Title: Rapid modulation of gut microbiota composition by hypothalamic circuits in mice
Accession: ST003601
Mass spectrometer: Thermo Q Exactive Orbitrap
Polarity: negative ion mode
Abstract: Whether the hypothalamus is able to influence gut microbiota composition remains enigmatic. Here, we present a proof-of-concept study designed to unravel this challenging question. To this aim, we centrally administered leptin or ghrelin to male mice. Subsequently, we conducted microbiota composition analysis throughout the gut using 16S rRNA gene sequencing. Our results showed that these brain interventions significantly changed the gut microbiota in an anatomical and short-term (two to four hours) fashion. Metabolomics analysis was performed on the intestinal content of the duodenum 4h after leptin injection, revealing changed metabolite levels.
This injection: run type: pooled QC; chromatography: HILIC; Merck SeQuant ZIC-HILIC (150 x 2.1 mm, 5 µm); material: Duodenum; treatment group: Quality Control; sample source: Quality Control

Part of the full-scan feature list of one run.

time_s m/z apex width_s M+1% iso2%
1281 229.0060 6.4e4 48 - -
1281 73.9708 4.3e4 61 - -
1284 71.0139 2.2e5 222 - -
1284 182.9971 1.0e5 77 - -
1284 91.9909 7.4e4 112 - -
1284 162.0572 6.7e4 45 - -
1284 135.0519 3.7e4 228 - -
1284 209.9197 3.6e4 54 - -
1284 136.9111 3.5e4 22 - -
1284 172.9866 3.2e4 45 - -
1287 80.9753 8.4e5 254 - -
1287 185.8461 7.3e4 132 - -
1287 192.8562 3.5e4 45 - -
1287 243.0624 3.4e4 22 - -
1287 112.0247 3.3e4 29 - -
1290 91.0274 3.6e5 22 - -
1290 94.9259 5.1e4 54 - -
1290 265.9503 4.1e4 32 - -
1290 238.9319 3.9e4 22 - -
1290 214.8978 3.1e4 19 - -
1293 90.9824 1.6e5 22 - -
1293 172.8688 1.0e5 231 - -
1293 103.0048 5.1e4 29 - -
1297 192.0675 4.5e4 51 - -
1297 218.8765 3.8e4 45 - -
1300 91.0228 6.5e4 90 - -
1300 187.8546 5.9e4 29 - -
1300 141.0318 5.0e4 215 - -
1300 144.9245 4.0e4 54 - -
1300 216.8849 3.8e4 16 - -
1300 184.0738 3.4e4 16 - -
1303 188.9339 6.4e4 54 - -
1303 178.9783 4.4e4 302 - -
1303 255.9219 3.4e4 35 - -
1303 254.0155 3.1e4 35 - -
1306 143.0724 4.1e4 58 - -
1306 173.0100 3.9e4 22 - -
1309 190.9293 6.2e5 626 - -
1309 91.0275 3.8e5 35 - -
1309 140.0366 4.3e4 109 - -
1309 88.0412 3.4e4 32 - -
1312 159.9663 4.0e4 71 - -
1312 328.2369 3.7e4 35 - -
1312 248.8873 3.6e4 113 - -
1316 151.0624 3.5e4 48 - -
1319 136.9111 4.5e4 48 - -
1319 274.1771 3.3e4 23 - -
1319 169.0882 3.0e4 29 - -
1322 228.9991 1.6e5 129 - -
1322 179.9037 4.7e4 64 - -
1322 265.8772 2.8e4 29 - -
1325 184.0737 5.4e4 16 - -
1325 256.8220 4.3e4 48 - -
1329 172.9867 5.0e4 23 - -
1329 112.0417 4.8e4 93 - -
1329 126.0210 4.2e4 93 - -
1329 159.0675 4.0e4 61 - -
1329 189.8707 3.5e4 65 - -
1329 162.8951 3.0e4 61 - -
1332 90.9836 1.0e5 36 - -
1332 240.9111 5.6e4 106 - -
1332 144.0466 5.2e4 42 - -
1332 296.9818 4.8e4 29 - -
1332 661.5060 4.2e4 19 - -
1335 90.9814 3.9e5 61 - -
1335 141.8691 3.6e5 225 - -
1335 170.8718 1.5e5 103 - -
1335 187.8530 8.6e4 180 - -
1335 94.0121 6.4e4 321 - -
1335 96.0100 5.8e4 26 - -
1335 326.9036 5.1e4 132 - -
1335 424.2789 4.1e4 74 - -
1335 451.2702 3.5e4 26 - -
1335 404.3104 3.5e4 32 - -
1338 210.8678 6.6e4 225 - -
1338 229.0061 6.4e4 93 - -
1338 238.9319 4.6e4 87 - -
1338 143.0725 4.4e4 23 - -
1338 216.8847 3.7e4 45 - -
1341 182.9976 1.1e5 74 - -
1341 187.8706 8.7e4 90 - -
1341 91.0309 7.2e4 48 - -
1341 155.0474 5.4e4 77 - -
1341 213.9114 5.3e4 292 - -
1341 191.8630 5.0e4 193 - -
1341 243.0624 4.5e4 45 - -
1341 192.8563 4.3e4 58 - -
1341 241.9898 4.0e4 90 - -
1341 182.8975 3.9e4 93 - -
1341 349.2385 3.5e4 45 - -
1345 91.0275 3.9e5 23 - -
1345 92.9754 1.4e5 511 - -
1345 258.9156 1.4e5 90 - -
1345 90.9931 1.2e5 23 - -
1345 255.2329 7.1e4 90 - -
1345 218.8766 3.7e4 52 - -
1345 160.0625 3.7e4 26 - -
1345 197.0675 3.4e4 39 - -
1348 146.9398 2.2e5 379 - -
1348 189.8646 9.9e4 29 - -
